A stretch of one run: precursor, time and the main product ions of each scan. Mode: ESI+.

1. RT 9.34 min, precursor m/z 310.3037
High, > 50 %: [293.2827]
Mid, 10–50 %: [276.2753; 294.2807; 217.1979; 255.2589; 109.0995; 206.1944; 241.0509; 306.7565; 124.0815; 177.1683; 189.1727; 292.1982; 125.1298; 139.1058; 170.1546; 128.1043; 156.1433; 212.2054; 254.2424; 277.2908; 288.1805; 140.1476; 143.1608; 242.2544; 158.9633; 271.2620; 258.8713]

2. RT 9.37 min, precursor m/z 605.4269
High, > 50 %: [605.4350]
Mid, 10–50 %: [603.4302; 603.3987; 349.2357; 602.4001; 279.1882]
Low, ≤ 10 %: [295.1320; 341.3228; 533.2833; 159.9614; 461.3455; 353.3072; 350.2452; 274.1681; 276.1027; 557.3963; 585.3924; 601.4019; 185.1026; 189.1736; 265.0115; 467.8751; 291.1518; 333.2665; 363.2527; 409.2051; 158.9686; 313.2788]

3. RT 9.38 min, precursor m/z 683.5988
High, > 50 %: [353.3015]
Mid, 10–50 %: [354.3032; 681.4253]
Low, ≤ 10 %: [99.0711; 368.3041; 226.9573; 221.9762; 361.2306; 481.6658; 159.0840; 431.2769; 212.1562; 138.1358; 347.0870; 550.7988; 290.9141; 151.1106; 342.2133; 617.4515; 679.4161; 546.8541; 367.2849; 355.3094; 415.2059; 252.1336; 282.1580; 340.2830; 230.0550]

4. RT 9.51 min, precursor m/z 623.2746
High, > 50 %: [621.4292; 605.2745; 545.2546]
Mid, 10–50 %: [573.2498; 619.4520; 546.2614; 575.3967; 226.9512; 606.2782; 486.2353; 459.2125; 263.1191; 548.2649; 477.2390; 97.0684; 547.2590; 553.4548; 532.2309; 515.2306; 421.2444; 451.3028; 575.8099; 523.4240; 564.2668; 597.3275; 340.2130; 175.9440; 478.3165]

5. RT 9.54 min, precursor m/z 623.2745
High, > 50 %: [545.2555; 546.2568; 605.2764; 573.2495]
Mid, 10–50 %: [606.2751; 621.4306; 564.2731; 486.2037; 574.2516; 547.2561; 477.2277; 607.2735; 575.3937; 459.2139; 535.2676; 476.2151; 503.2436]
Low, ≤ 10 %: [500.2144; 565.2791; 536.2729; 563.2556; 620.4535; 575.2524; 422.2461; 460.2235; 486.2405; 407.2166; 499.1984]

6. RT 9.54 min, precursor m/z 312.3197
High, > 50 %: [312.3240]
Mid, 10–50 %: [256.2635]
Low, ≤ 10 %: [271.2751; 104.8851; 257.2686; 310.3368; 116.1104; 102.0890; 188.8608; 234.0659; 294.2774; 242.2394; 310.3154]

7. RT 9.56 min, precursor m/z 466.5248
High, > 50 %: [279.1975]
Mid, 10–50 %: [398.2862; 177.1099; 280.1962; 384.2982; 184.8936; 135.0580; 220.0966; 271.3142; 455.4509; 352.8125; 210.1081; 353.2950; 429.0302; 279.2461; 397.1669; 218.1433; 355.7008; 463.3141; 140.0627; 424.2325; 424.3432; 449.3970; 245.9766; 295.1689; 456.0797; 463.3626; 250.1993]

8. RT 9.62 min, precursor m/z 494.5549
High, > 50 %: [288.9234; 226.9516]
Mid, 10–50 %: [356.8464; 436.1126; 420.3630; 158.9530; 410.3358; 121.1019; 445.8762; 349.1283; 447.2684; 492.4060; 492.2932]

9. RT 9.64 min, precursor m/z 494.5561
High, > 50 %: [494.5614]
Mid, 10–50 %: [491.3498]
Low, ≤ 10 %: [166.0621; 205.0843; 492.3562; 379.3130; 220.9335; 375.0841; 419.2385; 430.9005; 168.0742; 242.2825; 268.2971; 294.9473; 158.9647; 389.2976; 375.8015; 226.9507; 492.2274; 492.5367]

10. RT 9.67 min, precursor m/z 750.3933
High, > 50 %: [709.3771]
Mid, 10–50 %: [711.3775; 710.3873; 712.3733; 334.2843; 694.3447]
Low, ≤ 10 %: [643.9233; 586.1578; 409.3315; 211.9995; 330.7240; 748.8485; 363.2751; 746.4919; 380.2167; 363.2107; 379.3324; 606.2184; 705.3860; 220.1059; 411.9269; 747.4385; 367.3110; 437.1866; 617.4480; 693.3438; 708.8740; 269.1748]

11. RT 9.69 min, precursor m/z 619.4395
High, > 50 %: [617.4348; 363.2525]
Mid, 10–50 %: [279.1923; 573.2386; 364.2506; 616.4102; 235.1282; 361.2297; 223.1579; 469.7754; 391.2244; 548.4059; 431.3469; 382.8645; 457.2631; 249.1023; 414.8691; 553.3426; 356.9150; 521.8542; 616.3657; 206.1632; 318.2833; 130.1536; 486.8573; 545.2371; 545.4166; 280.1970]

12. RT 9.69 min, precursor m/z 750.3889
High, > 50 %: [709.3824; 710.3828; 711.3776]
Mid, 10–50 %: [712.3820; 748.4561]
Low, ≤ 10 %: [367.3114; 693.7943; 261.1281; 692.9871; 397.3317; 162.9989; 183.0583; 352.1892; 319.0792; 606.2676; 241.0635; 737.8492; 175.1081; 544.9379; 575.4566; 239.1360; 321.1839; 390.0835; 437.1869; 444.9156; 606.8216; 614.8842; 665.4240]

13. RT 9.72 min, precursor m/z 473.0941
High, > 50 %: [471.1049]
Mid, 10–50 %: [172.1150; 116.0511; 471.3348]
Low, ≤ 10 %: [286.0391; 268.0460; 222.9020; 161.0252; 272.0329; 471.1852; 158.9633; 172.1470; 173.1146; 128.1381; 226.9482; 469.5247; 332.1514; 270.0272; 362.8274; 437.1780; 250.2531; 174.1107]

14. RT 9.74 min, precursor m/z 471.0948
High, > 50 %: [172.1146]
Mid, 10–50 %: [116.0558; 153.8232; 468.5020; 173.1170; 467.3008; 390.8963; 286.0482; 175.1207; 288.0307; 334.8112; 468.5392; 468.7562; 360.8729; 359.3169; 369.1970; 128.1423; 469.3252; 469.5457]
Low, ≤ 10 %: [200.9513; 467.5270]

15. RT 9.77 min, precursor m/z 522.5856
High, > 50 %: [270.3112; 409.0150; 276.2080; 379.8128; 189.1644; 520.5789; 321.8615; 454.8694; 184.8802; 445.1752]
Mid, 10–50 %: [288.9276; 424.2328]

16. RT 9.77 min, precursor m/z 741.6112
High, > 50 %: [382.3063]
Mid, 10–50 %: [383.3112; 382.2634; 384.2992]
Low, ≤ 10 %: [423.3559; 150.0674; 226.9436; 739.5738; 291.0833; 693.2742; 676.4608; 457.1475; 249.9760; 379.3220; 382.3652; 381.3349; 422.9465; 739.9473; 380.3289; 409.3371; 532.2394; 656.3052; 426.1288; 214.0356; 384.2672; 385.1534; 550.3353; 218.9261]

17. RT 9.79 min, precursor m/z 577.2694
High, > 50 %: [533.2549; 235.1329; 461.2294; 549.2867; 158.9633; 574.3489; 422.2307; 562.4476; 308.8832; 475.2435; 520.2998; 258.1958]
Mid, 10–50 %: [307.2204; 443.0027; 492.2587; 159.0913; 449.2228; 466.7901; 280.1951; 371.2736; 399.1888; 233.0865; 433.2094; 477.3652; 519.2834; 243.9333; 301.1699; 522.2592]

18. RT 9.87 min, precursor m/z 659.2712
High, > 50 %: [599.2574; 627.2542]
Mid, 10–50 %: [609.2466; 600.2659; 508.1878; 641.2696; 628.2465; 498.2291; 628.2899; 537.2248; 583.2730; 226.9562; 555.2806; 581.2136; 601.2670; 619.2921; 612.2517; 335.1549; 491.2311; 550.3084; 510.3740; 423.1848; 531.2766; 507.2179; 282.2683; 327.1649; 443.2213; 456.8311]

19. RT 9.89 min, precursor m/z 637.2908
High, > 50 %: [559.2681; 619.2887]
Mid, 10–50 %: [560.2731; 620.2930; 587.2633; 588.2707; 549.2825; 561.2753; 473.2344]
Low, ≤ 10 %: [545.2521; 503.2425; 621.2977; 515.2421; 546.2570; 564.2670; 422.2420; 474.2345; 485.2320; 513.2277; 591.2577; 578.2862; 487.2441; 504.2384; 577.2742; 591.3013; 499.2139; 531.2394; 475.2078]

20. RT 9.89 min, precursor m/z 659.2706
High, > 50 %: [641.2700; 599.2582; 627.2568; 541.2213; 619.2864; 600.2603; 456.8376]
Mid, 10–50 %: [628.2625; 540.2163; 538.2225; 524.8262; 252.8888; 304.0918; 537.2351; 315.2220; 185.1264; 503.2393; 583.2723; 628.9219; 614.2347; 653.4778; 603.2825; 483.2076; 627.3231; 319.1579; 582.2648; 416.1786; 323.7243]

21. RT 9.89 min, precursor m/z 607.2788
High, > 50 %: [547.2689]
Mid, 10–50 %: [548.2722; 460.2245; 461.2326; 447.2125; 505.2224; 575.2650]
Low, ≤ 10 %: [473.2349; 263.1251; 519.2355; 579.2905; 520.2505; 549.2788; 519.2524; 459.2159; 431.1898; 576.2537; 446.2125; 506.2159; 519.2645; 605.4241; 462.2409; 511.0113; 604.3638; 506.3293; 487.2423; 377.0905; 578.2459]

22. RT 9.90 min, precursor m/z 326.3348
High, > 50 %: [256.2621; 257.2678]
Mid, 10–50 %: [116.1058; 294.2463; 259.1305; 158.1511; 286.3114; 187.0052; 271.1502; 130.1192; 324.3154; 144.1363]

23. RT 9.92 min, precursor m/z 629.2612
High, > 50 %: [554.8180; 469.2036; 153.0864; 627.3540; 300.2070; 627.7280; 493.3414; 536.8185; 374.2326; 384.2753; 601.4448; 169.1179; 274.1513; 375.2112; 492.8553; 560.8964; 434.8799; 193.0718; 307.2101; 445.1168; 466.3560; 470.1850; 226.9498; 373.2418; 598.8807; 627.4302]

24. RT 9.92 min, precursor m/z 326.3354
High, > 50 %: [256.2608; 294.2779]
Mid, 10–50 %: [88.0781; 130.1240; 100.1137; 261.9034; 144.1390; 295.2928; 307.7057; 257.2631; 324.2013; 286.3102]

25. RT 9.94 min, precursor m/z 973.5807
High, > 50 %: [629.2725]
Mid, 10–50 %: [630.2736; 226.9513; 631.2742]
Low, ≤ 10 %: [632.2776; 362.9211; 629.4323; 287.9407; 858.5427; 971.5648; 158.9626; 275.1143; 595.2856; 792.7296; 566.2827; 242.9334; 291.1174; 435.3364; 566.8813; 745.2739; 932.6909; 971.6174; 336.8070; 383.2925; 409.1284; 466.5664; 648.3498; 778.0931]

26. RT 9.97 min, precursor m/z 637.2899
High, > 50 %: [635.4489; 226.9498; 619.2999; 362.9261]
Mid, 10–50 %: [430.9170; 559.2702; 634.1453; 620.2927; 635.1489; 550.2748; 633.4188; 380.2623; 589.4149; 531.2902; 588.2582; 545.2722; 606.2865; 333.1642; 635.2822; 634.3951; 560.2670; 634.7183; 459.2199; 587.2697; 175.1105; 381.2300; 606.8747; 509.2451]

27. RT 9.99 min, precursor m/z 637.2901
High, > 50 %: [635.4534; 559.2642; 430.9141; 362.9262; 226.9536]
Mid, 10–50 %: [620.2891; 587.2532; 619.2906; 329.2413; 560.2690; 381.2614; 634.4092; 590.4045; 605.3025; 635.1541; 423.2499; 485.2350; 248.1419; 546.2604; 634.1450; 436.8704; 545.2505; 185.0049; 307.0532; 548.2694; 284.8991; 531.2276; 593.9271]

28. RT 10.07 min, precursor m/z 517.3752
High, > 50 %: [515.3534; 226.9517]
Mid, 10–50 %: [308.2184; 385.3321; 475.1080; 211.1391; 472.8158; 514.7838; 243.9515; 115.0339; 432.3672; 449.0717; 279.2093; 454.2321; 484.2228; 473.0712; 495.4379; 164.0368; 174.9970; 352.8976; 459.3197; 151.0905; 380.9108; 514.1517; 390.1688; 242.9263; 331.2548]

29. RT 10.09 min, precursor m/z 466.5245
High, > 50 %: [279.1902; 353.9397; 332.9142; 430.9257; 464.0942; 451.3581; 458.0426; 464.3468; 454.4926; 396.3195; 242.2827; 260.8064; 463.3227; 365.3117]
Mid, 10–50 %: [151.1253; 407.1945; 329.2434; 392.2213; 278.2068; 351.3159; 358.1346; 366.8007; 376.0874; 396.9736; 401.1683; 461.4952; 302.8202; 323.2169]

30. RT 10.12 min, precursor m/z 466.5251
High, > 50 %: [242.2816; 279.1940; 463.3408; 464.3472; 226.9505; 270.3181]
Mid, 10–50 %: [244.1362; 306.8513; 158.0667; 385.0805; 219.1006; 240.2766; 279.3071; 363.1091; 397.7994; 442.1959; 377.3859; 399.8385; 418.9012; 451.3460; 197.0082; 462.1716; 301.1742; 329.2536; 421.3490; 432.7419; 464.4808; 139.1086]

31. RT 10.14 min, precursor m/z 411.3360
High, > 50 %: [226.9519; 391.3340; 173.0833; 409.3254]
Mid, 10–50 %: [400.2332; 184.8858; 336.7124; 337.7211; 381.8058; 289.2257; 243.2066; 219.0412; 400.1998; 338.2224; 370.2008; 292.2019; 105.8659; 272.9465; 295.2480; 312.8736; 184.1072; 346.2862; 285.1916; 371.1703; 408.3114]

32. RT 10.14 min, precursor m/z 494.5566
High, > 50 %: [492.5457; 158.9659; 477.3895; 226.9575; 270.3091; 434.8925; 125.0635; 294.9369; 492.4343]
Mid, 10–50 %: [224.1315; 377.2111; 200.9834; 242.2828; 271.3180; 362.9257; 453.1312; 417.2968; 492.3871; 194.9765; 428.9855; 491.5042; 479.4184; 288.9217; 457.3742]

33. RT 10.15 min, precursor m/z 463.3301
High, > 50 %: [214.2135; 349.8845; 455.3837; 130.1286; 214.2521; 242.2825; 270.2961; 396.1290; 165.1685; 397.1517; 236.2668; 377.8802; 109.0597; 135.0490; 186.0595]

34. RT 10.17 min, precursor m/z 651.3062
High, > 50 %: [559.2704; 649.4577]
Mid, 10–50 %: [633.3118; 587.2552; 588.2687; 560.2712; 634.3173; 473.2296; 561.2752; 503.2463; 647.4603; 499.2037; 579.2930; 549.2844; 289.1410; 395.2697; 577.2776; 459.2066; 422.2537; 226.9505; 475.2105]
Low, ≤ 10 %: [231.1458; 514.2410; 614.4346; 632.6343; 373.1993; 508.2173; 505.2305]

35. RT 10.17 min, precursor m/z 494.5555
High, > 50 %: [477.3941; 478.4013; 288.9166]
Mid, 10–50 %: [492.5536; 268.2970; 362.9231; 226.9507; 492.6652; 478.4318; 119.0781; 399.3758; 177.0915; 242.2835; 171.1744; 181.1190; 181.0895; 413.2649; 396.3308; 447.3703; 483.2740; 491.9056; 492.2721; 340.8959; 445.3729; 201.9721; 239.1481; 318.7910; 385.1888]

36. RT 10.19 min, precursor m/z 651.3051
High, > 50 %: [559.2692; 633.3071; 649.4631; 560.2688]
Mid, 10–50 %: [634.3091; 587.2672; 473.2314; 588.2693; 549.2841; 503.2496; 561.2777; 485.2505; 531.2460; 647.4273; 226.9519; 579.3026; 635.3030]
Low, ≤ 10 %: [158.9655; 469.1415; 280.1581; 578.2663; 235.1290; 450.3521; 532.2741; 447.9002; 476.2136; 513.2222; 632.4832]

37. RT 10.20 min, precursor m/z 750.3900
High, > 50 %: [709.3805]
Mid, 10–50 %: [711.3762; 710.3842; 712.3878; 226.9497]
Low, ≤ 10 %: [334.2773; 466.5327; 713.3917; 456.8523; 574.8076; 695.3129; 481.5695; 558.8294; 693.3499; 279.1769; 524.5950; 713.3560; 583.4002; 611.7887; 489.1686; 679.5715; 283.1149; 315.0956; 446.8784; 447.1519; 710.6083; 710.0845; 747.3682]

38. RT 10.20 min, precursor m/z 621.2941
High, > 50 %: [561.2781; 547.2762]
Mid, 10–50 %: [562.2853; 473.2286; 461.2309; 283.1350; 549.2823; 618.4147; 617.4633; 515.3948; 533.2532; 548.2785; 474.2506; 338.1970; 522.3027; 563.2914; 262.1452; 311.3133; 391.2835; 487.2468; 599.9867; 550.3157; 619.2763; 491.8708; 520.2369; 518.2776; 544.5895; 233.1414]

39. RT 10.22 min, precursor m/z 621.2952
High, > 50 %: [561.2867]
Mid, 10–50 %: [562.2856; 593.2745; 533.2521; 461.2298; 460.2244; 563.2917; 505.2223]
Low, ≤ 10 %: [594.2805; 487.2484; 547.2696; 592.2702; 447.2128; 474.2350; 462.2385; 492.2521; 459.2167; 473.2325; 589.2820; 433.2388; 434.2388]

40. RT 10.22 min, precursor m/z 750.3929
High, > 50 %: [709.3817; 711.3738]
Mid, 10–50 %: [710.3823; 712.3813; 226.9587; 695.3349; 620.8047]
Low, ≤ 10 %: [149.1324; 746.8812; 308.2256; 480.5512; 158.9618; 475.8940; 564.8479; 670.1183; 747.6201; 137.9858; 419.1766; 747.8389; 200.9468; 746.9693; 243.9455; 499.8874; 530.2985; 571.2709; 644.3415; 653.3179; 748.3898]

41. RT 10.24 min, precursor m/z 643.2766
High, > 50 %: [640.9297; 583.2607; 539.2399; 470.2095; 195.1732; 158.9604; 283.2779; 441.3191]
Mid, 10–50 %: [442.8551; 357.2222; 434.9575; 288.2406; 321.2433; 301.1691; 259.1334; 322.2501; 528.2109; 540.2506; 363.2323; 335.2665; 515.2668; 237.1111; 226.9461; 401.8406; 443.2027; 515.9175; 641.3783; 222.0821]

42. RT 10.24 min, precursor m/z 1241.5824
High, > 50 %: [621.3048]
Mid, 10–50 %: [622.3097; 623.3099]

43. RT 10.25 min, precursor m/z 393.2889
High, > 50 %: [149.0210]
Mid, 10–50 %: [150.0309; 391.1442; 282.1936; 289.0217; 149.0447; 281.1704; 161.1258; 389.3670; 391.3264; 167.0816; 240.8865; 134.0995; 230.1960; 346.7852; 387.7819; 226.9494]

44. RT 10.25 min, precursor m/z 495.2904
High, > 50 %: [495.2967]
Mid, 10–50 %: [226.9487; 362.9274; 492.5394; 270.3083; 294.9428; 430.2713]
Low, ≤ 10 %: [226.8652; 493.2560; 242.2818; 472.8286; 362.2732; 413.2719; 465.7917; 492.2177; 318.7858; 393.2893; 489.8023; 184.1336; 451.8045; 493.1764; 161.0526; 493.5677]

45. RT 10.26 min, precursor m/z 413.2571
High, > 50 %: [410.4604; 411.4725]
Mid, 10–50 %: [319.1563; 372.1744; 109.0968; 370.7742; 407.3574; 397.3368]

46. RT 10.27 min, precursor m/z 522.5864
High, > 50 %: [520.5863; 413.2664; 226.9513; 293.1480; 271.3307; 382.2798; 359.2533; 505.3402; 184.8871; 488.3183; 337.2160; 432.3508; 447.3656; 520.2540; 123.1189; 203.9085; 270.3119; 330.8393; 455.1451; 246.1265; 445.1708; 503.3556; 520.3936; 452.3851; 453.3804; 459.3373; 264.1205; 417.2026]

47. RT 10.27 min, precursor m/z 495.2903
High, > 50 %: [226.9509]
Mid, 10–50 %: [288.9308; 227.9491; 270.3152; 318.8084; 242.2867; 491.1549; 383.3429; 321.7292; 422.7499; 359.1476; 290.8082; 363.7869; 493.5540; 242.8805; 492.6779; 243.2839; 294.9311; 463.9687; 492.5507]

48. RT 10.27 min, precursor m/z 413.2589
High, > 50 %: [413.2638]
Mid, 10–50 %: [411.4760]
Low, ≤ 10 %: [301.1432; 410.4712; 189.0302; 247.2394; 213.1571; 397.3415; 411.3101; 67.0171; 129.0748; 371.1530; 215.1781]

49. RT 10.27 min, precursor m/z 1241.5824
High, > 50 %: [621.3051; 622.3099]
Mid, 10–50 %: [623.3128]
Low, ≤ 10 %: [620.2902; 624.3213; 226.9496; 643.2814]

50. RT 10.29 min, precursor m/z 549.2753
High, > 50 %: [549.2814]
Mid, 10–50 %: [547.2604; 435.2564; 434.2508; 547.3970; 520.2471; 447.2160; 436.2597]
Low, ≤ 10 %: [533.2460; 158.9684; 521.3033; 493.3327; 521.2267; 416.8741; 205.0863; 451.3770; 249.1525; 545.9742; 519.2338; 184.8940; 193.0116; 406.2307; 493.2531; 504.2588; 522.2942; 365.2353; 483.3923; 243.9397]

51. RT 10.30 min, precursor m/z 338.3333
High, > 50 %: [321.3138]
Mid, 10–50 %: [322.3162; 304.3035; 212.2038; 303.3044; 149.1350; 153.1293; 304.3701; 142.1260; 109.1159; 184.1663; 240.2227; 283.8520; 205.1983; 111.1156; 93.0689; 163.1437; 269.2695; 128.1112; 283.2822; 336.2122; 156.1406; 111.0800; 199.1928; 268.2611; 71.0468; 109.0992; 181.1554]

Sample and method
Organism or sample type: Cyanobacteria
Acquired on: maXis
Preparation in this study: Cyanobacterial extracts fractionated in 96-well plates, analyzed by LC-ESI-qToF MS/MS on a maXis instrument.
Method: LC-ESI-qToF MS/MS, maXis
Study: Cyanobacteria
